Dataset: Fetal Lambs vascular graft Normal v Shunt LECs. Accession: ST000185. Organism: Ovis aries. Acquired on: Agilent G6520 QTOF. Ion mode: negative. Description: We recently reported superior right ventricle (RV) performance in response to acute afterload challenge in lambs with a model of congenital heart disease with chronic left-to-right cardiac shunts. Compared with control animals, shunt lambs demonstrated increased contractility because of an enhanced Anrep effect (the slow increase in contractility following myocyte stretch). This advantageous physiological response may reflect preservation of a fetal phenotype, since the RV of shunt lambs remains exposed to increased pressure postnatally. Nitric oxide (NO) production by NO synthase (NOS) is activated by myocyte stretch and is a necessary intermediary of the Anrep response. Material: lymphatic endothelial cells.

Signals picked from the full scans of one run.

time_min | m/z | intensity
17.98 | 406.865 | 8.2e2
18.00 | 258.918 | 1.5e3
18.00 | 134.964 | 8.5e2
18.00 | 129.091 | 8.4e2
18.01 | 122.967 | 1.3e3
18.01 | 176.047 | 8.4e2
18.03 | 244.964 | 1.8e3
18.03 | 438.860 | 9.8e2
18.03 | 177.037 | 9.5e2
18.03 | 581.367 | 8.6e2
18.03 | 407.279 | 8.4e2
18.05 | 474.847 | 9.9e2
18.06 | 396.856 | 1.4e3
18.06 | 352.852 | 1.0e3
18.08 | 474.842 | 1.2e3
18.08 | 265.146 | 1.1e3
18.08 | 170.832 | 1.1e3
18.10 | 116.025 | 1.3e3
18.11 | 360.980 | 1.5e3
18.11 | 229.008 | 8.6e2
18.13 | 352.991 | 1.8e3
18.13 | 394.953 | 1.2e3
18.13 | 291.199 | 9.5e2
18.15 | 594.998 | 1.4e3
18.15 | 172.830 | 1.1e3
18.15 | 575.002 | 8.3e2
18.16 | 374.974 | 1.7e3
18.16 | 450.941 | 9.6e2
18.20 | 595.007 | 9.7e2
18.21 | 280.239 | 8.2e2
18.23 | 303.008 | 1.6e3
18.23 | 201.110 | 8.5e2
18.25 | 489.023 | 1.7e3
18.25 | 276.946 | 1.1e3
18.25 | 467.041 | 1.1e3
18.25 | 236.994 | 1.0e3
18.28 | 412.827 | 9.4e2
18.30 | 73.030 | 1.3e3
18.30 | 194.936 | 8.8e2
18.30 | 300.997 | 8.7e2
